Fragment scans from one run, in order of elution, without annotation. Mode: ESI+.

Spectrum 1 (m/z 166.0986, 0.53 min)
m/z	интенсивность %
103.0537	31.0
119.0727	5.1
120.0810	100.0
121.0835	16.3

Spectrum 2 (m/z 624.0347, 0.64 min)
m/z	интенсивность %
393.9705	4.0
475.9926	4.6
477.9912	7.1
540.0044	14.9
558.0119	6.0
622.0290	100.0

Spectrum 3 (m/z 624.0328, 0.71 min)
m/z	интенсивность %
393.9691	4.4
477.9873	6.6
540.0045	17.1
558.0167	7.3
622.0292	100.0

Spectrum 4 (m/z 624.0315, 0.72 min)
m/z	интенсивность %
393.9693	4.3
455.9876	4.0
475.9896	4.5
477.9882	7.6
540.0047	14.4
558.0178	7.6
622.0289	100.0

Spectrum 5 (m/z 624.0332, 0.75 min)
m/z	интенсивность %
393.9686	4.2
477.9847	6.0
540.0042	14.4
558.0157	4.1
622.0285	100.0

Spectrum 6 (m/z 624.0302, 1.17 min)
m/z	интенсивность %
393.9682	4.1
455.9843	4.4
477.9882	6.4
540.0063	15.6
622.0294	100.0

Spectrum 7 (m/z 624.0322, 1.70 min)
m/z	интенсивность %
393.9698	4.7
455.9861	4.3
475.9900	4.6
477.9872	7.0
540.0049	19.1
558.0162	6.6
622.0290	100.0

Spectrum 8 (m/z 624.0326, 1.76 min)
m/z	интенсивность %
393.9693	4.2
475.9912	4.9
477.9878	5.4
540.0060	12.9
558.0188	7.0
622.0287	100.0

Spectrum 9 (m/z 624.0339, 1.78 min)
m/z	интенсивность %
477.9880	5.0
540.0043	12.8
558.0162	7.5
622.0296	100.0

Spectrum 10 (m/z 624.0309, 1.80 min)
m/z	интенсивность %
393.9715	4.0
455.9890	4.1
477.9870	8.2
540.0045	17.4
558.0162	5.7
622.0290	100.0
624.0335	4.1

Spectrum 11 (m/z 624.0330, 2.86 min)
m/z	интенсивность %
477.9880	4.7
540.0051	14.5
558.0148	5.2
622.0286	100.0

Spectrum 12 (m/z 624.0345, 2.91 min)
m/z	интенсивность %
455.9853	4.4
477.9884	8.0
540.0043	19.2
558.0176	5.3
622.0277	100.0

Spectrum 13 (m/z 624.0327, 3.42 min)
m/z	интенсивность %
393.9696	6.7
455.9873	4.1
477.9891	6.0
540.0054	15.1
558.0129	8.7
622.0292	100.0

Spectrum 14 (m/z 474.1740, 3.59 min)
m/z	интенсивность %
95.0844	7.0
97.0261	5.9
121.0994	8.3
133.0982	7.3
135.1151	6.4
149.1306	6.8
158.9962	6.0
161.1311	9.3
171.1180	4.7
189.1620	19.5
191.0335	5.4
201.0062	37.2
201.1615	8.5
205.1923	6.0
213.1614	7.0
219.0158	22.2
237.0261	17.0
243.0121	5.4
261.0264	78.1
262.0303	12.6
279.0383	100.0
280.0421	12.5
283.0300	6.0
283.2065	8.6
289.0209	5.6
301.2164	4.8
303.0400	8.4
321.0476	30.6
335.0653	11.4
347.0301	5.6
363.0548	6.4
389.0372	27.5
390.0406	5.0
407.0441	6.0

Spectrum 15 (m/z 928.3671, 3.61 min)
m/z	интенсивность %
119.0837	8.7
121.0996	17.2
127.0388	11.6
145.0486	22.5
161.1328	9.5
189.1616	17.7
231.0453	15.9
245.0603	8.7
249.0590	9.4
255.2084	15.6
261.0265	31.9
262.0313	10.5
279.0366	36.2
283.2026	8.3
321.0480	26.7
322.0500	10.3
335.0611	12.9
389.0356	31.0
389.1017	21.5
405.0990	52.9
407.0481	9.1
407.1144	61.2
408.1191	8.8
433.0934	11.0
449.0878	39.9
451.1034	100.0
452.1033	8.1
467.0703	30.0
503.2590	9.2
521.2719	7.8
579.2497	15.7
580.2481	8.1
725.3328	16.8
769.3212	20.6
785.2812	8.0
887.3893	9.5

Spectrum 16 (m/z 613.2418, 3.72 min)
m/z	интенсивность %
107.0840	10.3
109.0973	7.4
121.0992	5.1
129.0539	6.4
147.1143	5.0
149.1292	4.9
159.1152	5.6
161.1269	8.5
183.0056	7.7
201.0056	23.6
201.1632	6.2
219.0160	17.3
237.0250	10.9
261.0266	92.6
262.0323	8.8
263.0344	7.3
271.2417	12.2
279.0374	100.0
280.0405	9.4
283.0363	6.9
289.0183	9.2
303.0302	6.1
321.0488	32.5
322.0495	8.4
335.0616	16.1
345.0500	8.6
347.0263	9.8
348.0285	5.3
363.0568	12.5
389.0373	36.9
407.0493	5.7
467.0686	11.6
468.0742	5.7
489.2495	14.8
507.2601	5.7
583.2489	6.3

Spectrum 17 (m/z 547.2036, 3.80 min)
m/z	интенсивность %
97.0281	9.4
121.0999	13.9
123.1174	7.3
127.0389	16.2
145.0470	20.2
147.1127	8.2
149.1311	7.4
158.9951	18.9
170.9972	7.8
182.0329	8.6
185.0098	10.7
191.0338	11.7
201.0060	27.9
219.0157	28.6
225.0080	6.2
237.0287	11.9
243.0170	9.7
245.0319	9.9
254.0571	8.2
261.0273	96.5
262.0282	8.7
263.0285	10.5
263.0568	7.8
279.0372	100.0
280.0378	13.8
303.2304	13.4
307.0359	10.6
321.0466	35.4
335.0612	22.3
347.0263	11.3
363.0573	21.2
381.0721	11.9
389.0383	19.8
407.0510	8.1
423.0748	8.6
467.0658	14.2

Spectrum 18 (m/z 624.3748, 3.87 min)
m/z	интенсивность %
393.9692	5.1
415.9699	5.0
477.9880	8.1
540.0048	17.5
558.0081	6.4
622.0294	100.0

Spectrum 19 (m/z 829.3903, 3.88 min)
m/z	интенсивность %
120.0798	7.7
137.0690	6.8
146.0593	12.4
250.1539	100.0
251.1563	11.5
293.1255	4.2
310.1901	10.3
311.1941	4.1
312.2059	4.8
338.1829	16.0
339.1871	4.1
356.1949	8.3
829.3928	6.3

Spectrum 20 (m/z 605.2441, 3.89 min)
m/z	интенсивность %
119.0843	5.1
121.1000	7.9
129.0531	4.7
135.1167	6.0
147.0635	5.4
149.1309	4.9
159.1142	4.9
161.1297	8.0
201.0058	27.7
201.1617	6.9
203.1776	6.7
215.1754	5.1
219.0155	23.0
223.0155	4.2
237.0275	8.6
261.0269	96.1
262.0307	11.5
271.2395	12.5
279.0377	100.0
280.0409	8.6
303.0358	9.4
321.0481	38.6
322.0499	4.5
335.0636	17.1
347.0276	8.1
363.0576	5.9
389.0366	38.6
390.0383	6.2
407.0498	4.6
467.0693	14.1
468.0743	5.6
489.2453	12.0

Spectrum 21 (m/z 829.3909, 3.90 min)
m/z	интенсивность %
120.0802	4.7
137.0695	6.1
146.0594	6.9
250.1544	100.0
251.1565	16.3
310.1913	12.4
312.2049	4.7
338.1837	11.3
356.1958	6.4
363.0884	6.8
365.1043	7.7
829.3875	6.4

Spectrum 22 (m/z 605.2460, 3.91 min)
m/z	интенсивность %
109.1019	4.4
129.0532	9.7
133.1003	4.2
135.1151	4.3
147.1125	7.6
149.1289	6.2
161.1287	4.3
163.1473	4.7
201.0063	34.4
203.1776	8.7
215.1794	6.9
219.0172	20.9
237.0278	9.4
261.0264	100.0
262.0291	9.7
271.2403	14.2
279.0381	93.4
280.0411	7.1
281.0380	4.0
303.0374	7.8
321.0467	35.6
335.0643	15.2
345.0457	6.9
347.0263	10.2
363.0590	6.0
389.0378	38.2
390.0411	6.7
407.0491	6.4
467.0710	8.9
489.2467	19.2

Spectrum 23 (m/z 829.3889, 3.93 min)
m/z	интенсивность %
120.0808	4.4
137.0682	4.2
146.0591	8.3
154.0961	4.2
222.1627	5.4
225.0995	4.3
250.1536	100.0
251.1566	14.6
293.1280	4.8
310.1899	12.7
312.2039	4.8
338.1857	9.2
356.1957	5.9
363.0883	23.4
364.0922	4.6
365.1035	28.3
667.3289	12.6
829.3841	9.1

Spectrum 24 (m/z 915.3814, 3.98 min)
m/z	интенсивность %
119.0841	4.2
161.1330	4.8
185.0403	5.0
245.0624	9.6
261.0267	20.0
279.0387	11.4
321.0475	8.3
322.0506	4.3
335.0645	6.4
343.2228	7.7
347.0943	5.2
363.0919	6.0
365.1066	6.2
389.0386	5.6
389.1045	15.8
390.1094	4.4
405.0989	57.4
406.1011	11.3
407.1150	71.1
408.1153	11.0
433.0917	5.6
449.0864	33.0
450.0908	9.0
451.1037	100.0
452.1060	15.2
467.0688	7.1
487.2635	10.3
505.2777	8.1
563.2517	11.2
564.2487	5.8
709.3398	11.4
710.3387	4.9
753.3340	20.1
754.3229	8.9
871.3948	7.3
915.3839	20.3

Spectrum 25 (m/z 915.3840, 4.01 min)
m/z	интенсивность %
121.1006	6.4
135.1155	5.1
149.1305	8.1
201.0059	8.2
245.0626	7.7
261.0268	24.1
279.0376	25.2
321.0471	15.4
322.0505	5.1
335.0636	7.2
343.2235	6.1
347.0923	5.5
363.0877	6.1
365.1066	7.9
389.0378	16.2
389.1037	20.1
405.0997	59.3
406.1021	9.1
407.0482	5.6
407.1143	88.1
408.1182	15.0
409.1165	5.3
433.0916	7.0
449.0886	40.1
450.0917	7.5
451.1049	100.0
452.1071	16.8
467.0677	13.0
487.2636	7.9
505.2719	10.4
563.2506	16.3
564.2540	5.1
709.3398	13.9
753.3302	26.3
754.3384	10.4
915.3800	22.4

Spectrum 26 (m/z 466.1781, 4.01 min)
m/z	интенсивность %
105.0678	7.2
109.0268	4.8
121.0998	12.6
133.1006	4.6
135.1169	9.2
145.0493	4.8
147.1161	5.8
149.1319	13.5
158.9930	6.9
159.1141	5.6
161.1316	5.1
163.1462	6.5
170.9965	5.4
173.1302	7.5
182.9968	4.5
201.0063	24.1
203.1803	5.2
219.0160	30.0
229.1891	5.4
234.0374	15.5
237.0266	12.2
261.0272	100.0
262.0289	9.5
279.0381	98.6
280.0427	8.9
285.2199	5.2
303.0399	5.1
303.2291	13.1
304.2394	4.6
307.0320	5.9
321.0486	27.4
322.0533	5.1
335.0639	8.5
347.0276	7.7
363.0562	5.3
389.0377	24.1

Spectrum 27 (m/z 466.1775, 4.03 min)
m/z	интенсивность %
107.0844	8.0
121.1001	10.3
123.1133	4.2
127.0376	5.0
135.1147	5.5
149.1317	15.5
158.9949	4.9
159.1140	5.5
161.1328	4.7
163.1476	4.8
173.1312	4.5
187.1472	4.8
194.9956	4.3
201.0065	34.7
202.0087	4.1
219.0164	26.0
229.1960	4.1
237.0298	13.4
261.0277	100.0
262.0298	7.8
279.0377	75.0
280.0427	10.9
289.0209	5.2
303.0367	4.9
303.2273	6.1
321.0475	20.6
335.0622	11.0
347.0272	8.2
389.0367	12.0
407.0507	5.6

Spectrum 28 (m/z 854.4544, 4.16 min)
m/z	интенсивность %
94.0638	5.3
105.0709	6.3
124.1112	100.0
125.1138	12.5
127.0385	6.7
147.1185	5.5
149.1291	5.9
159.1196	6.0
223.1572	6.5
261.0256	7.9
279.0371	9.6
335.0598	5.4
373.1655	5.8
389.0377	9.3
391.1748	6.4
426.3339	59.7
427.3398	23.9
428.3485	8.5
429.3515	19.0
444.3445	11.6
490.2504	8.7
535.2134	5.6
854.4443	13.9

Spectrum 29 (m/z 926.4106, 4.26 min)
m/z	интенсивность %
107.0839	12.9
109.0996	14.5
119.0846	14.4
121.1001	17.7
135.1171	14.5
145.1003	10.1
147.1144	8.8
149.1308	14.8
159.1143	11.8
161.1301	10.3
187.1475	9.3
189.1612	18.3
201.0071	18.5
203.1783	12.3
219.0163	22.9
261.0277	95.6
262.0301	16.6
271.2388	12.9
279.0378	100.0
283.2068	10.9
321.0474	41.4
335.0654	17.5
339.1608	10.0
347.0292	13.1
357.1707	11.5
389.0362	51.7
390.0403	11.1
407.0510	10.9
451.1002	11.2
467.0711	27.3
489.2501	32.0
507.2626	9.8
561.2316	12.1
562.2424	9.3
579.2469	26.0
580.2509	13.0

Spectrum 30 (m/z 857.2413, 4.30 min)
m/z	интенсивность %
97.0284	7.6
99.0446	7.4
105.0170	41.5
109.0275	22.0
110.0317	7.3
127.0383	96.8
129.0173	7.2
145.0486	97.5
146.0508	13.4
147.0290	9.2
151.0398	12.4
153.0149	4.9
159.0265	20.9
169.0495	5.5
177.0388	5.1
187.0589	6.5
189.0380	17.8
193.0466	7.5
195.0273	4.8
213.0374	29.3
229.0703	5.6
231.0491	100.0
232.0533	8.8
249.0589	64.1
253.0699	11.9
271.0757	11.1
273.0582	32.7
315.0742	13.3
321.0567	8.5
339.0700	10.6
357.0814	6.8
393.1044	18.1
411.1135	5.5
461.0909	14.1
479.1015	6.3

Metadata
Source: Capsicum annuum
Mass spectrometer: maXis
Preparation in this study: Tissue extracted in 2:2:1 ethyl acetate:methanol:water with bead beating, dried, resuspended in 9:1 methanol:water; C18 Kinetex UHPLC, water/acetonitrile formic acid gradient, Bruker maXis QTOF ESI positive DDA.
Method: maXis QTOF, C18, positive mode
Material: fruit
Data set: 3D Nightshade MaXis
Keywords: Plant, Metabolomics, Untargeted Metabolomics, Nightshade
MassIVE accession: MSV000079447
